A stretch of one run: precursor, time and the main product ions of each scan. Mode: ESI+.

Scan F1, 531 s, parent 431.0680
75.044 (5), 91.056 (16), 109.072 (4), 175.091 (3), 245.032 (5), 262.026 (3), 299.055 (4), 311.294 (37), 312.294 (10), 326.969 (8), 327.960 (4), 327.993 (5), 328.968 (6), 329.194 (6), 341.013 (5), 343.003 (4), 344.977 (49), 345.975 (22), 346.972 (5), 347.977 (5), 350.188 (4), 359.025 (7), 363.693 (3), 375.182 (6), 415.038 (100), 416.034 (39), 417.031 (24), 418.031 (6)

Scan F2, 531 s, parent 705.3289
99.080 (6), 171.065 (7), 225.139 (11), 284.150 (6), 291.195 (6), 364.164 (6), 400.160 (6), 417.166 (8), 433.201 (10), 447.226 (20), 453.338 (6), 462.203 (8), 475.210 (18), 476.224 (9), 490.250 (8), 503.209 (8), 532.254 (7), 535.232 (41), 536.237 (10), 542.111 (7), 547.251 (7), 561.255 (13), 579.170 (6), 595.224 (6), 599.592 (7), 608.263 (100), 609.272 (37), 610.247 (6)

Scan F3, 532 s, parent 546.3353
81.029 (6), 91.053 (14), 105.070 (7), 161.095 (12), 175.129 (10), 176.896 (5), 183.077 (6), 263.049 (33), 264.048 (27), 267.158 (9), 270.907 (6), 319.111 (27), 375.170 (81), 376.133 (6), 376.172 (33), 427.268 (7), 431.126 (6), 431.236 (56), 432.237 (18), 433.242 (8), 487.208 (6), 487.298 (100), 488.296 (23), 489.293 (9), 503.581 (9), 504.255 (6), 509.275 (12), 527.007 (8)

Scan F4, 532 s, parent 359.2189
189.108 (5), 252.130 (6), 259.129 (10), 269.168 (6), 272.143 (11), 296.930 (4), 313.217 (10), 318.990 (9), 341.214 (15), 342.247 (10), 357.171 (5), 359.222 (100)

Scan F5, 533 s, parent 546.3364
177.125 (6), 197.114 (4), 239.099 (5), 243.082 (6), 263.047 (21), 264.050 (4), 292.923 (6), 310.068 (6), 319.107 (36), 320.116 (8), 375.173 (80), 376.171 (17), 377.178 (11), 427.296 (6), 431.071 (4), 431.239 (28), 432.240 (12), 433.245 (10), 436.028 (6), 438.154 (6), 450.237 (6), 451.229 (8), 487.298 (100), 488.300 (27), 488.336 (9), 520.203 (6), 526.754 (5), 543.391 (7)

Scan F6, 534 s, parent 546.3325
223.900 (10), 224.143 (9), 244.924 (7), 256.035 (9), 263.048 (26), 264.045 (18), 319.110 (17), 320.114 (7), 375.109 (7), 375.171 (100), 375.219 (8), 376.181 (24), 379.185 (9), 387.252 (7), 395.940 (7), 431.239 (49), 432.204 (9), 432.248 (11), 438.037 (7), 466.708 (6), 487.294 (89), 488.337 (6), 489.297 (12), 508.216 (9), 509.271 (40), 509.328 (8), 515.765 (8), 543.146 (5)

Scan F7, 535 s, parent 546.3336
107.042 (7), 147.122 (11), 175.135 (7), 184.105 (9), 214.991 (9), 225.034 (6), 239.003 (8), 263.042 (27), 263.158 (5), 283.197 (6), 319.110 (50), 375.173 (77), 376.180 (24), 390.870 (8), 416.904 (10), 431.231 (39), 432.224 (8), 450.248 (6), 453.221 (6), 463.185 (7), 469.234 (10), 487.298 (100), 488.304 (36), 489.310 (8), 491.214 (10), 509.292 (13), 512.272 (10), 526.498 (6)

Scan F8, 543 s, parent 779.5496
81.070 (5), 101.095 (5), 167.001 (5), 170.052 (4), 189.107 (3), 243.116 (6), 321.171 (3), 331.969 (4), 338.965 (8), 350.128 (4), 372.003 (5), 389.249 (3), 391.059 (3), 399.160 (4), 448.103 (3), 473.212 (4), 475.230 (3), 486.818 (3), 503.320 (3), 561.952 (4), 589.169 (7), 655.460 (4), 717.285 (4), 735.515 (4), 761.401 (4), 777.432 (4), 777.540 (6), 779.550 (100)

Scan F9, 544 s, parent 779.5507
214.112 (5), 231.174 (5), 265.031 (4), 343.997 (4), 346.056 (4), 394.100 (3), 432.223 (3), 439.160 (5), 449.060 (6), 461.244 (4), 550.397 (4), 561.101 (5), 579.314 (4), 617.136 (3), 621.405 (4), 642.321 (3), 664.479 (7), 678.448 (3), 680.245 (5), 694.977 (3), 736.500 (4), 745.290 (6), 775.590 (5), 777.476 (5), 777.545 (4), 777.578 (5), 778.027 (3), 779.554 (100)

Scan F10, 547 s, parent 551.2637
173.112 (6), 207.164 (5), 377.157 (5), 392.192 (4), 406.179 (4), 406.212 (8), 408.221 (5), 429.182 (5), 431.187 (6), 434.212 (5), 436.210 (5), 447.169 (7), 447.215 (6), 449.190 (4), 459.226 (9), 460.219 (9), 461.231 (12), 463.216 (11), 464.235 (4), 475.031 (5), 476.217 (5), 478.231 (5), 479.195 (4), 493.219 (8), 526.983 (5), 532.502 (6), 533.256 (15), 551.265 (100)

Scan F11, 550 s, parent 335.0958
133.992 (5), 196.947 (8), 210.021 (7), 227.038 (5), 231.076 (4), 248.915 (6), 267.140 (5), 297.025 (3), 298.029 (4), 321.023 (4), 333.085 (6), 335.095 (100)

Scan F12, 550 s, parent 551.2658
95.083 (2), 147.999 (3), 211.967 (2), 235.125 (2), 251.049 (2), 370.157 (2), 390.183 (2), 393.217 (2), 405.213 (2), 406.222 (3), 420.226 (3), 421.235 (4), 429.760 (3), 434.256 (2), 435.215 (6), 443.072 (3), 450.239 (4), 460.228 (3), 461.229 (4), 464.183 (2), 478.270 (2), 523.277 (3), 533.253 (6), 534.271 (5), 536.548 (3), 549.142 (2), 549.251 (12), 551.267 (100)

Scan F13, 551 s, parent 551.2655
95.009 (10), 102.067 (9), 124.104 (14), 269.949 (8), 273.127 (7), 296.964 (12), 372.794 (8), 377.177 (12), 406.233 (11), 435.236 (12), 443.008 (8), 447.237 (13), 449.195 (10), 453.942 (8), 460.233 (8), 461.233 (10), 470.220 (10), 473.097 (8), 477.246 (12), 480.223 (11), 485.121 (8), 494.259 (8), 507.167 (8), 507.266 (8), 530.995 (14), 538.508 (12), 549.245 (20), 551.266 (100)

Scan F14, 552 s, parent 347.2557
231.143 (8), 285.061 (5), 301.897 (12), 304.134 (5), 331.214 (9), 347.255 (100)

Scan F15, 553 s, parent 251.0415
75.019 (7), 148.983 (10), 149.043 (7), 151.029 (15), 166.993 (11), 167.056 (12), 208.955 (12), 225.038 (12), 227.020 (8), 227.040 (9), 241.020 (9), 251.041 (100)

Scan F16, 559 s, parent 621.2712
379.103 (4), 391.186 (6), 418.223 (5), 430.182 (5), 432.192 (4), 433.207 (15), 434.198 (7), 446.219 (4), 447.218 (7), 460.193 (4), 463.247 (4), 473.186 (9), 474.204 (6), 475.265 (5), 487.213 (4), 491.219 (5), 493.257 (4), 519.240 (7), 520.250 (7), 521.259 (6), 522.267 (7), 547.184 (4), 547.239 (19), 548.236 (6), 549.240 (8), 593.274 (9), 619.244 (6), 621.268 (100)

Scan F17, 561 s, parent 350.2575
95.085 (4), 112.031 (7), 112.989 (5), 123.118 (3), 149.013 (7), 166.997 (4), 167.022 (3), 167.051 (3), 222.989 (3), 223.051 (11), 231.140 (15), 234.159 (4), 237.077 (4), 239.235 (14), 240.138 (4), 266.987 (3), 269.017 (3), 275.257 (4), 295.201 (9), 313.192 (5), 313.271 (5), 314.208 (9), 314.272 (3), 331.213 (16), 331.925 (4), 335.168 (8), 335.292 (4), 350.257 (100)

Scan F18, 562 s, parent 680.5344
231.144 (2), 350.257 (11), 350.758 (5), 353.266 (100), 354.270 (15), 515.397 (3), 515.898 (3)

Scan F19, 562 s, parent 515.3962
85.100 (4), 112.026 (4), 131.004 (5), 223.047 (3), 231.143 (16), 239.236 (3), 240.146 (4), 295.193 (5), 313.203 (10), 314.199 (3), 331.220 (20), 332.221 (4), 335.208 (2), 350.256 (100), 350.715 (2), 350.761 (55), 351.260 (14), 351.762 (5), 352.259 (3), 352.761 (2), 359.262 (5), 369.230 (3), 370.773 (2), 387.243 (3)

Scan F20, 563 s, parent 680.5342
231.141 (2), 313.203 (2), 331.214 (3), 350.258 (15), 350.759 (5), 353.266 (100), 354.269 (14), 515.396 (4), 515.900 (3)

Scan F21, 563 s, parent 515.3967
112.030 (6), 121.032 (3), 149.012 (3), 223.048 (5), 231.142 (14), 295.191 (4), 296.674 (2), 313.208 (12), 313.266 (3), 314.208 (2), 331.214 (11), 332.217 (2), 350.104 (2), 350.257 (100), 350.760 (59), 351.259 (16), 352.242 (6), 359.251 (2), 359.759 (2), 387.244 (7), 388.245 (5), 487.323 (4), 513.269 (2), 515.391 (9)

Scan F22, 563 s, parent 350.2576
81.070 (4), 85.092 (5), 93.022 (4), 95.083 (10), 97.098 (4), 109.104 (4), 112.025 (5), 113.136 (6), 121.030 (8), 137.134 (6), 141.017 (4), 149.015 (12), 191.880 (4), 223.045 (9), 231.145 (9), 231.164 (10), 232.147 (4), 239.239 (38), 240.155 (3), 313.203 (8), 313.278 (35), 314.263 (8), 314.288 (7), 331.217 (19), 331.282 (6), 332.217 (5), 332.253 (5), 350.258 (100)

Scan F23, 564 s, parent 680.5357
231.145 (3), 313.204 (3), 331.215 (3), 350.258 (14), 350.763 (6), 353.266 (100), 354.270 (16), 515.400 (4), 515.892 (4)

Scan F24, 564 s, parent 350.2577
81.072 (12), 84.015 (21), 86.976 (7), 87.039 (17), 97.099 (14), 130.998 (17), 149.012 (11), 167.023 (14), 183.056 (7), 213.170 (10), 215.154 (15), 223.029 (5), 223.052 (21), 231.143 (35), 239.234 (25), 240.148 (16), 261.217 (9), 295.183 (13), 313.208 (21), 313.269 (34), 314.271 (11), 331.212 (36), 332.217 (10), 334.947 (8), 348.299 (7), 350.259 (100)

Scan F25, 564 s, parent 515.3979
81.070 (7), 135.081 (5), 137.099 (5), 147.103 (5), 149.012 (10), 212.122 (7), 223.026 (5), 223.055 (8), 231.145 (10), 313.218 (12), 313.273 (4), 331.217 (18), 349.211 (6), 349.905 (5), 350.258 (100), 350.758 (65), 351.262 (4), 351.767 (8), 359.286 (7), 359.754 (6), 359.779 (5), 365.290 (6), 369.221 (4), 371.278 (7), 371.778 (5), 388.237 (10), 416.382 (7), 515.401 (8)

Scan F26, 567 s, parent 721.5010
211.983 (6), 261.220 (7), 262.155 (7), 265.100 (5), 325.210 (5), 335.238 (5), 336.246 (5), 401.191 (4), 417.173 (5), 424.031 (4), 434.040 (5), 453.102 (5), 460.185 (6), 476.208 (4), 496.200 (9), 503.321 (9), 506.221 (6), 519.255 (6), 541.390 (8), 550.259 (4), 557.925 (5), 561.396 (4), 562.916 (4), 600.259 (6), 622.291 (8), 700.554 (5), 718.483 (4), 721.512 (100)

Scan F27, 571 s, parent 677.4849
117.074 (10), 133.071 (10), 149.088 (10), 253.194 (4), 304.203 (7), 312.116 (8), 342.887 (5), 345.233 (41), 346.906 (4), 363.227 (11), 376.167 (5), 380.908 (8), 433.220 (5), 488.980 (8), 512.941 (8), 524.826 (5), 546.369 (6), 548.423 (6), 564.858 (7), 618.026 (13), 633.085 (6), 644.253 (4), 645.461 (7), 677.482 (100)

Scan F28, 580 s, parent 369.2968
95.015 (10), 147.088 (3), 207.014 (9), 207.052 (4), 209.028 (5), 223.065 (17), 225.041 (34), 226.037 (7), 227.024 (4), 228.009 (7), 247.119 (5), 260.960 (5), 268.010 (4), 268.956 (5), 277.110 (4), 279.112 (3), 299.047 (3), 299.079 (15), 299.300 (2), 327.895 (6), 329.042 (4), 338.186 (4), 340.212 (6), 357.738 (5), 369.296 (100)

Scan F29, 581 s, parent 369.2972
136.117 (5), 152.960 (8), 176.163 (9), 190.995 (5), 198.956 (5), 207.032 (3), 208.033 (6), 209.018 (7), 223.057 (5), 224.065 (5), 225.044 (20), 226.045 (5), 226.068 (6), 227.042 (4), 251.003 (5), 254.877 (4), 277.108 (9), 336.403 (6), 359.108 (5), 366.846 (3), 369.296 (100)

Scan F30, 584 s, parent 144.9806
121.934 (7), 121.965 (100), 122.023 (5), 123.961 (17), 131.961 (29), 133.958 (10), 144.983 (62)

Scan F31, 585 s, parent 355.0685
95.014 (5), 117.073 (10), 133.091 (7), 183.140 (5), 189.170 (6), 202.902 (5), 254.970 (6), 266.976 (6), 268.000 (9), 268.976 (8), 269.981 (6), 283.268 (5), 283.908 (5), 285.010 (23), 285.997 (6), 286.019 (6), 302.960 (8), 312.160 (5), 314.278 (5), 319.296 (5), 330.884 (6), 331.303 (18), 332.323 (6), 343.135 (8), 347.158 (5), 353.247 (7), 353.278 (14), 355.070 (100)

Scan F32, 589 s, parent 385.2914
80.056 (13), 81.031 (100), 112.118 (9), 126.030 (10), 139.070 (39), 153.090 (29), 167.099 (10), 168.118 (8), 177.103 (10), 184.044 (8), 187.997 (6), 195.135 (11), 211.002 (6), 213.091 (11), 215.086 (9), 216.117 (8), 226.152 (12), 238.834 (5), 239.165 (10), 251.242 (10), 288.878 (9), 297.205 (10), 328.024 (16), 339.274 (8), 354.875 (12), 357.984 (12), 369.172 (9), 371.184 (14)

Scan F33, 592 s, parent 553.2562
133.097 (5), 144.090 (6), 145.049 (5), 169.100 (6), 201.161 (6), 214.124 (8), 245.937 (5), 262.226 (6), 267.159 (5), 283.000 (6), 285.114 (6), 292.218 (6), 340.867 (6), 414.809 (5), 418.145 (5), 419.174 (12), 435.260 (6), 447.724 (10), 489.339 (6), 501.266 (5), 504.749 (6), 510.898 (8), 511.183 (8), 513.273 (13), 549.808 (5), 551.159 (5), 551.401 (8), 553.255 (100)

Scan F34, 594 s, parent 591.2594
201.089 (5), 257.013 (5), 309.298 (5), 369.210 (5), 404.207 (6), 416.192 (5), 417.164 (6), 417.207 (5), 445.253 (9), 446.235 (5), 457.206 (5), 458.246 (8), 459.223 (11), 473.233 (10), 475.247 (5), 475.401 (5), 487.233 (9), 493.264 (5), 500.223 (8), 502.198 (5), 516.629 (6), 531.239 (12), 532.240 (7), 545.117 (6), 583.930 (6), 587.191 (7), 589.236 (5), 591.262 (100)

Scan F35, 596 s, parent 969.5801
78.049 (17), 266.091 (8), 270.186 (7), 307.929 (6), 329.089 (10), 333.951 (6), 341.954 (7), 405.134 (5), 406.132 (8), 492.383 (8), 509.407 (6), 552.286 (10), 554.258 (8), 558.904 (6), 587.180 (13), 616.253 (9), 659.363 (11), 659.751 (7), 660.699 (7), 737.843 (6), 760.468 (9), 808.522 (7), 871.504 (5), 872.816 (9), 875.572 (7), 911.467 (9), 966.641 (6), 969.577 (100)

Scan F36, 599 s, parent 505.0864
82.071 (13), 91.057 (12), 147.070 (11), 149.043 (16), 199.123 (10), 214.132 (11), 227.124 (10), 268.982 (14), 276.164 (17), 296.148 (12), 306.029 (11), 325.127 (13), 347.991 (12), 384.959 (11), 400.965 (23), 401.982 (23), 402.964 (33), 403.961 (24), 404.006 (14), 405.967 (15), 418.994 (100), 419.989 (43), 420.993 (37), 430.732 (11), 489.054 (95), 490.062 (40), 491.047 (13), 505.089 (24)

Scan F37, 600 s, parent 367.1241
93.030 (7), 143.093 (5), 186.126 (3), 199.117 (4), 202.978 (5), 210.016 (4), 220.891 (3), 223.068 (3), 225.045 (12), 241.911 (6), 248.996 (14), 265.026 (8), 267.000 (24), 268.005 (4), 268.989 (4), 269.970 (7), 281.054 (12), 282.120 (5), 283.032 (15), 283.060 (6), 284.042 (4), 285.013 (7), 298.972 (6), 299.062 (100), 300.058 (10), 301.049 (6), 323.073 (8), 324.063 (6)

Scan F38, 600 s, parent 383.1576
132.978 (4), 135.058 (6), 161.097 (12), 162.101 (6), 164.985 (4), 178.959 (6), 182.997 (4), 190.991 (6), 192.992 (4), 207.025 (9), 209.012 (16), 209.037 (12), 211.007 (5), 223.063 (12), 224.061 (8), 225.044 (100), 226.043 (10), 226.066 (8), 227.034 (18), 235.123 (6), 241.176 (5), 265.121 (5), 281.050 (4), 291.127 (8), 291.158 (4), 292.130 (6), 299.057 (24), 346.865 (4)

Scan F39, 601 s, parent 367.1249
183.044 (3), 223.060 (4), 225.046 (5), 226.065 (2), 265.020 (6), 266.998 (4), 275.092 (2), 281.049 (9), 282.057 (3), 283.032 (10), 285.029 (3), 285.714 (2), 286.020 (5), 299.059 (100), 300.064 (33), 301.030 (2), 301.058 (11), 302.034 (2), 323.058 (3), 349.308 (6), 351.091 (7), 356.074 (2)

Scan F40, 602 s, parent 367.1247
82.944 (8), 146.016 (11), 196.973 (10), 235.131 (7), 249.983 (7), 255.980 (8), 267.002 (24), 268.007 (8), 268.993 (9), 281.047 (6), 282.058 (7), 283.030 (15), 284.029 (5), 285.027 (8), 299.060 (100), 300.058 (8), 301.094 (7), 331.291 (9), 344.922 (9), 349.309 (6), 351.083 (6), 352.092 (5)

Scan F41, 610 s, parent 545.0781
86.103 (11), 107.069 (9), 183.095 (12), 215.097 (9), 227.036 (7), 286.130 (8), 347.127 (7), 347.289 (7), 377.322 (7), 382.278 (8), 391.195 (9), 402.182 (9), 403.215 (5), 405.229 (17), 419.172 (5), 419.224 (10), 421.231 (7), 437.865 (10), 455.260 (12), 461.201 (26), 473.183 (7), 475.208 (9), 476.216 (49), 488.228 (5), 503.254 (24), 503.314 (9), 521.245 (7), 545.078 (100)

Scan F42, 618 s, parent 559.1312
93.065 (3), 223.062 (9), 224.070 (2), 225.041 (7), 226.048 (5), 267.999 (2), 268.912 (2), 268.949 (2), 283.061 (3), 285.029 (2), 287.000 (2), 299.053 (3), 301.058 (2), 302.085 (3), 339.043 (2), 355.055 (2), 357.052 (5), 358.074 (3), 371.099 (4), 372.059 (3), 373.098 (6), 378.287 (3), 391.067 (2), 396.223 (3), 485.115 (2), 510.176 (4), 556.170 (2), 559.131 (100)

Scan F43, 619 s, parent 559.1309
207.035 (2), 209.020 (2), 210.011 (1), 223.065 (11), 224.066 (1), 225.040 (2), 225.064 (4), 226.043 (2), 268.997 (1), 270.973 (1), 281.055 (1), 282.059 (2), 285.008 (4), 287.005 (4), 289.194 (1), 298.088 (1), 299.074 (2), 300.058 (2), 301.054 (4), 355.073 (3), 356.069 (1), 357.068 (3), 358.065 (2), 372.117 (1), 373.099 (8), 374.098 (1), 376.095 (2), 559.131 (100)

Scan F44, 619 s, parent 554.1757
207.033 (15), 208.039 (7), 209.012 (13), 222.937 (8), 223.061 (92), 224.065 (10), 225.043 (75), 226.041 (27), 227.039 (14), 266.993 (16), 268.979 (10), 281.052 (16), 283.029 (11), 285.010 (45), 286.010 (8), 287.004 (6), 297.083 (19), 298.083 (17), 299.061 (70), 300.066 (18), 301.054 (12), 355.067 (67), 356.070 (19), 357.063 (13), 359.029 (7), 371.101 (100), 372.102 (43), 373.101 (29)

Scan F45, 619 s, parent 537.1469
91.056 (9), 207.029 (9), 209.012 (13), 223.062 (70), 224.068 (7), 225.043 (81), 226.046 (15), 227.037 (7), 267.000 (36), 267.998 (19), 268.975 (11), 281.050 (11), 283.027 (7), 285.009 (49), 286.012 (18), 287.002 (10), 297.082 (10), 298.086 (8), 299.062 (74), 300.061 (13), 301.060 (10), 355.071 (100), 356.069 (35), 357.071 (26), 371.099 (97), 372.102 (33), 373.089 (17), 374.090 (12)

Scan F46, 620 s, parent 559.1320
75.040 (1), 207.028 (1), 223.062 (5), 224.067 (1), 225.043 (3), 225.062 (3), 226.042 (2), 227.047 (3), 281.050 (1), 285.012 (2), 286.010 (2), 287.009 (1), 288.010 (1), 289.053 (1), 299.071 (2), 300.064 (3), 301.061 (4), 302.062 (2), 355.072 (1), 356.067 (2), 357.066 (6), 358.069 (2), 371.103 (3), 372.103 (2), 373.097 (6), 374.097 (2), 375.098 (1), 559.133 (100)

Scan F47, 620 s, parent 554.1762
167.052 (5), 207.032 (17), 209.012 (6), 223.063 (85), 224.065 (14), 225.044 (86), 226.044 (18), 227.032 (9), 267.000 (17), 268.974 (7), 268.995 (6), 281.052 (17), 283.031 (9), 285.010 (42), 286.010 (6), 287.008 (8), 297.083 (25), 298.081 (10), 299.062 (67), 300.062 (19), 301.062 (16), 355.070 (59), 356.070 (19), 357.067 (14), 371.102 (100), 372.101 (44), 373.100 (23), 374.096 (5)

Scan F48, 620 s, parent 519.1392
147.065 (8), 149.046 (15), 165.076 (8), 167.054 (26), 168.058 (6), 209.023 (7), 223.056 (6), 225.044 (13), 228.011 (6), 229.001 (7), 239.094 (19), 265.008 (8), 267.001 (10), 281.050 (14), 283.029 (11), 285.028 (9), 299.064 (100), 300.061 (30), 301.055 (19), 344.008 (6), 344.976 (14), 359.037 (9), 361.026 (10), 415.040 (35), 416.039 (12), 503.104 (14), 504.095 (10), 505.112 (17)

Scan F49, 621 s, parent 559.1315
207.030 (1), 211.006 (1), 223.064 (6), 224.061 (1), 225.043 (3), 226.045 (2), 227.039 (4), 267.007 (1), 267.997 (1), 268.989 (1), 283.042 (1), 284.031 (1), 285.008 (2), 286.004 (1), 287.003 (2), 288.049 (1), 299.060 (3), 301.058 (2), 355.072 (1), 356.071 (1), 357.067 (3), 358.068 (1), 359.071 (1), 371.097 (2), 372.100 (2), 373.101 (6), 374.100 (2), 559.132 (100)

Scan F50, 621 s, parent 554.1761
91.056 (8), 207.032 (12), 209.012 (6), 223.064 (100), 224.063 (31), 225.043 (97), 226.047 (10), 227.034 (11), 267.000 (23), 267.995 (6), 268.975 (6), 281.047 (12), 283.028 (17), 285.010 (50), 286.014 (14), 287.004 (6), 297.083 (17), 299.062 (85), 300.058 (19), 301.059 (15), 355.069 (63), 356.070 (18), 357.070 (15), 359.027 (6), 371.100 (88), 372.099 (50), 373.095 (21), 445.118 (8)

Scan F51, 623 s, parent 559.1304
141.090 (6), 207.036 (6), 225.020 (8), 225.058 (8), 226.054 (8), 227.043 (19), 231.908 (9), 257.845 (8), 268.993 (5), 269.989 (7), 283.034 (9), 287.012 (6), 293.207 (8), 299.057 (11), 302.044 (7), 303.024 (6), 356.046 (6), 356.070 (5), 358.065 (7), 371.093 (5), 372.817 (8), 373.084 (9), 373.115 (6), 501.316 (10), 519.316 (6), 556.184 (5), 556.420 (6), 559.132 (100)

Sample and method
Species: Citrus sinensis
Instrument: maXis 4G
Study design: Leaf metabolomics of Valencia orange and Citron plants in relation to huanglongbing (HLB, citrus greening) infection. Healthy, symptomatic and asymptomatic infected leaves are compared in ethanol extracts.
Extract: ethanol
Strain: Valencia orange
Material: leaf
Project: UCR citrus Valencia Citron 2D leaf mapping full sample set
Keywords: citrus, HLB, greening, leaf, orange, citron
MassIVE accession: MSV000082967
